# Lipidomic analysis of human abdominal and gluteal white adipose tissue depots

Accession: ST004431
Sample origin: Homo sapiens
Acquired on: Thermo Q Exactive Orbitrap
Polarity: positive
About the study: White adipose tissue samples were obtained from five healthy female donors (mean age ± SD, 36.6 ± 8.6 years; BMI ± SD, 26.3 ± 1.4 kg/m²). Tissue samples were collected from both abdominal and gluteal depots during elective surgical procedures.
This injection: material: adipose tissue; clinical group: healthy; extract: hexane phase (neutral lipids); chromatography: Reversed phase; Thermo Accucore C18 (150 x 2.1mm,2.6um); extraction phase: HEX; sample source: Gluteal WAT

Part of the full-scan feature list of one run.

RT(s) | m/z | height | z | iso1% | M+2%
978 | 529.4625 | 2.4e5 | - | - | -
978 | 982.8069 | 2.3e5 | - | - | -
978 | 793.7070 | 2.2e5 | - | - | -
978 | 460.3641 | 1.9e5 | - | - | -
980 | 829.6329 | 1.0e6 | 1 | 53 | -
980 | 845.6065 | 4.4e5 | - | - | -
980 | 491.4107 | 3.9e5 | - | - | -
983 | 751.5856 | 1.5e6 | 1 | 54 | -
983 | 909.6947 | 1.0e6 | 1 | 58 | -
983 | 881.7631 | 7.9e5 | - | - | -
983 | 767.5595 | 5.6e5 | - | - | -
983 | 775.6642 | 5.5e5 | - | - | -
983 | 411.3476 | 5.2e5 | - | - | -
983 | 808.7022 | 4.4e5 | - | - | -
983 | 283.2637 | 2.5e5 | - | - | -
983 | 826.5802 | 2.0e5 | - | - | -
983 | 711.6983 | 2.0e5 | - | - | -
983 | 799.5623 | 1.8e5 | - | - | -
986 | 437.3632 | 7.5e5 | - | - | -
986 | 806.6869 | 7.0e5 | 1 | 59 | -
986 | 736.5916 | 5.0e5 | - | - | -
986 | 463.3789 | 4.7e5 | - | - | -
986 | 800.5643 | 2.9e5 | - | - | -
986 | 811.6443 | 2.5e5 | - | - | -
986 | 736.7345 | 2.3e5 | - | - | -
986 | 550.4927 | 1.9e5 | - | - | -
986 | 291.2535 | 1.7e5 | - | - | -
986 | 964.7960 | 1.3e5 | - | - | -
988 | 826.6904 | 1.6e6 | 1 | 54 | -
988 | 819.5916 | 1.1e6 | 1 | 52 | -
988 | 780.6711 | 5.4e5 | - | - | -
988 | 840.7590 | 4.8e5 | - | - | -
988 | 941.7986 | 4.2e5 | - | - | -
988 | 857.7155 | 2.9e5 | - | - | -
988 | 853.7656 | 2.7e5 | - | - | -
988 | 961.7505 | 1.9e5 | - | - | -
988 | 966.8117 | 1.5e5 | - | - | -
991 | 956.7920 | 4.9e5 | 1 | 62 | 43
991 | 523.4730 | 3.5e5 | - | - | -
994 | 859.6222 | 5.6e5 | 1 | 74 | 75
994 | 648.6662 | 3.3e5 | - | - | -
994 | 824.7320 | 2.0e5 | - | - | -
996 | 832.7031 | 8.4e5 | 1 | 52 | -
996 | 656.6325 | 7.1e5 | - | - | -
996 | 858.6677 | 2.6e5 | - | - | -
996 | 816.5723 | 2.0e5 | - | - | -
996 | 314.1473 | 2.0e5 | - | - | -
996 | 901.8079 | 1.5e5 | - | - | -
999 | 843.7282 | 1.2e6 | - | - | -
999 | 760.6464 | 7.1e5 | - | - | -
999 | 566.8900 | 3.3e5 | - | - | -
999 | 931.8177 | 2.8e5 | - | - | -
999 | 277.2167 | 2.1e5 | - | - | -
999 | 837.6624 | 1.6e5 | - | - | -
999 | 255.2322 | 1.5e5 | - | - | -
1002 | 895.6801 | 1.1e6 | 1 | 69 | -
1002 | 902.7811 | 7.3e5 | 1 | 72 | -
1002 | 885.6373 | 7.3e5 | 1 | 51 | 38
1002 | 855.7046 | 4.7e5 | - | - | -
1005 | 876.7656 | 1.2e6 | 1 | 62 | -
1005 | 833.6069 | 1.2e6 | 1 | 50 | -
1005 | 907.7362 | 5.9e5 | 1 | 58 | -
1005 | 911.6530 | 3.1e5 | - | - | -
1005 | 350.3267 | 1.8e5 | - | - | -
1007 | 745.5752 | 9.3e5 | 1 | 40 | -
1007 | 881.7208 | 8.8e5 | - | - | -
1007 | 327.0086 | 7.5e5 | - | - | -
1007 | 312.3629 | 5.5e5 | - | - | -
1007 | 423.1997 | 3.4e5 | - | - | -
1007 | 565.6033 | 3.3e5 | - | - | -
1007 | 540.4698 | 2.9e5 | - | - | -
1007 | 328.0820 | 1.8e5 | - | - | -
1007 | 521.3826 | 1.8e5 | - | - | -
1007 | 358.2014 | 1.8e5 | - | - | -
1010 | 703.5856 | 1.9e6 | 1 | 43 | -
1010 | 536.4385 | 1.5e6 | 1 | 46 | -
1010 | 430.9147 | 8.7e5 | - | - | -
1010 | 362.9269 | 8.1e5 | - | - | -
1010 | 797.6074 | 6.2e5 | 1 | 61 | -
1010 | 719.5595 | 3.3e5 | - | - | -
1010 | 624.8486 | 2.0e5 | - | - | -
1010 | 583.8800 | 1.6e5 | - | - | -
1010 | 425.2156 | 1.5e5 | - | - | -
1013 | 786.6614 | 7.6e5 | - | - | -
1013 | 732.6170 | 7.0e5 | - | - | -
1013 | 650.6455 | 6.4e5 | - | - | -
1013 | 488.8736 | 3.3e5 | - | - | -
1013 | 774.7347 | 2.2e5 | - | - | -
1015 | 771.5912 | 7.4e5 | 1 | 57 | 22
1015 | 940.7966 | 5.7e5 | - | - | -
1015 | 856.7056 | 3.8e5 | - | - | -
1015 | 352.8981 | 3.8e5 | - | - | -
1015 | 913.7502 | 3.1e5 | - | - | -
1015 | 832.6535 | 2.4e5 | - | - | -
1018 | 861.6377 | 1.7e6 | 1 | 57 | -
1018 | 921.6956 | 9.7e5 | 1 | 62 | 23
1018 | 945.7534 | 4.2e5 | - | - | -
1018 | 622.6509 | 4.0e5 | - | - | -
1018 | 937.6680 | 2.8e5 | - | - | -
1018 | 830.6854 | 1.9e5 | - | - | -
1018 | 422.8825 | 1.5e5 | - | - | -
1018 | 493.1228 | 1.4e5 | - | - | -
1021 | 843.7223 | 1.4e6 | 1 | 21 | -
1021 | 885.6945 | 8.5e5 | 1 | 48 | -
1021 | 966.7545 | 6.3e5 | 1 | 70 | -
1021 | 848.6758 | 4.5e5 | - | - | -
1021 | 914.7312 | 3.8e5 | 1 | 42 | -
1021 | 874.6903 | 2.7e5 | - | - | -
1021 | 948.7738 | 2.5e5 | - | - | -
1021 | 369.8883 | 1.6e5 | - | - | -
1023 | 807.6486 | 1.6e6 | 1 | 54 | 14
1023 | 947.7103 | 1.1e6 | 1 | 58 | 23
1023 | 913.6670 | 9.2e5 | - | - | -
1023 | 940.7411 | 9.2e5 | 1 | 55 | -
1023 | 833.6644 | 8.2e5 | 1 | 53 | -
1023 | 329.0056 | 7.4e5 | - | - | -
1023 | 498.9024 | 5.2e5 | - | - | -
1023 | 823.6229 | 3.5e5 | - | - | -
1023 | 900.7030 | 2.2e5 | - | - | -
1023 | 437.3463 | 1.8e5 | - | - | -
1026 | 887.6539 | 1.2e6 | 1 | 55 | -
1026 | 963.6830 | 2.8e5 | - | - | -
1026 | 915.6716 | 2.3e5 | - | - | -
1026 | 586.5419 | 1.6e5 | - | - | -
1026 | 277.1285 | 1.6e5 | - | - | -
1026 | 849.6385 | 1.5e5 | - | - | -
1029 | 843.7115 | 1.8e6 | 1 | 58 | 40
1029 | 937.7252 | 1.2e6 | 1 | 58 | -
1029 | 992.7721 | 7.0e5 | 1 | 72 | 39
1031 | 882.7749 | 9.6e5 | 1 | 76 | -
1031 | 850.7510 | 7.9e5 | 1 | 65 | -
1031 | 857.7618 | 5.3e5 | - | - | -
1031 | 330.2641 | 1.5e5 | - | - | -
1034 | 547.4733 | 1.3e6 | 1 | 41 | -
1034 | 942.8102 | 9.1e5 | 1 | 72 | -
1034 | 852.7091 | 8.4e5 | 1 | 66 | -
1034 | 878.7248 | 6.4e5 | 1 | 61 | -
1034 | 947.7700 | 5.1e5 | - | - | -
1034 | 284.2953 | 3.6e5 | - | - | -
1034 | 795.7240 | 2.9e5 | - | - | -
1034 | 949.7823 | 2.0e5 | - | - | -
1034 | 686.2016 | 1.9e5 | - | - | -
1037 | 911.7116 | 1.8e6 | 1 | 60 | -
1037 | 821.7416 | 4.9e5 | - | - | -
1037 | 847.7561 | 4.1e5 | - | - | -
1037 | 855.6078 | 3.1e5 | - | - | -
1039 | 549.4891 | 1.4e6 | 1 | 34 | -
1039 | 790.7911 | 9.0e5 | 1 | 59 | -
1039 | 831.6477 | 7.3e5 | 1 | 41 | -
1039 | 573.4892 | 7.3e5 | - | - | -
1039 | 739.6099 | 6.2e5 | - | - | -
1039 | 880.6285 | 6.0e5 | 1 | 56 | -
1039 | 601.5205 | 5.8e5 | - | - | -
1039 | 828.5932 | 4.2e5 | - | - | -
1039 | 801.5764 | 3.9e5 | - | - | -
1039 | 853.6089 | 3.8e5 | - | - | -
1039 | 739.7531 | 3.7e5 | - | - | -
1039 | 999.6092 | 3.3e5 | - | - | -
1039 | 900.8031 | 3.0e5 | - | - | -
1039 | 905.6077 | 2.3e5 | - | - | -
1042 | 465.3946 | 1.8e6 | 1 | 35 | -
1042 | 863.6349 | 1.5e6 | 1 | 52 | -
1042 | 495.4424 | 1.1e6 | 1 | 37 | -
1042 | 738.7167 | 1.1e6 | 1 | 55 | -
1042 | 782.6868 | 1.0e6 | 1 | 55 | -
1042 | 545.4580 | 8.6e5 | - | - | -
1042 | 773.6661 | 7.1e5 | - | - | -
1042 | 858.7193 | 7.1e5 | - | - | -
1042 | 931.6218 | 3.8e5 | - | - | -
1042 | 869.7975 | 3.0e5 | - | - | -
1042 | 263.2373 | 2.7e5 | - | - | -
1042 | 271.2273 | 2.5e5 | - | - | -
1045 | 934.8071 | 1.0e6 | 1 | 57 | 29
1045 | 332.3316 | 3.0e5 | - | - | -
1045 | 350.3269 | 2.4e5 | - | - | -
1047 | 889.6517 | 1.4e6 | - | - | -
1047 | 733.5753 | 1.3e6 | 1 | 45 | -
1047 | 930.8126 | 1.2e6 | 1 | 58 | -
1047 | 880.7389 | 1.2e6 | 1 | 59 | -
1047 | 817.6480 | 1.1e6 | - | - | -
1047 | 839.6424 | 1.0e6 | - | - | -
1047 | 523.4732 | 9.3e5 | 1 | 45 | -
1047 | 578.5236 | 6.3e5 | - | - | -
1047 | 854.6091 | 4.8e5 | - | - | -
1047 | 827.5907 | 4.5e5 | - | - | -
1047 | 936.7693 | 4.1e5 | - | - | -
1047 | 935.7663 | 4.0e5 | - | - | -
1047 | 788.6107 | 3.4e5 | - | - | -
1047 | 556.4428 | 2.9e5 | - | - | -
1047 | 285.2426 | 2.7e5 | - | - | -
1047 | 629.5547 | 2.3e5 | - | - | -
1047 | 796.7324 | 2.3e5 | - | - | -
1050 | 816.7892 | 1.8e6 | 1 | 62 | -
1050 | 764.7357 | 1.6e6 | 1 | 50 | -
1050 | 575.5049 | 1.3e6 | 1 | 39 | -
1050 | 907.8162 | 1.2e6 | - | - | -
1050 | 764.7710 | 7.7e5 | 1 | 57 | -
1050 | 799.6852 | 6.6e5 | - | - | -
1050 | 879.6219 | 4.4e5 | - | - | -
1050 | 764.5643 | 4.4e5 | - | - | -
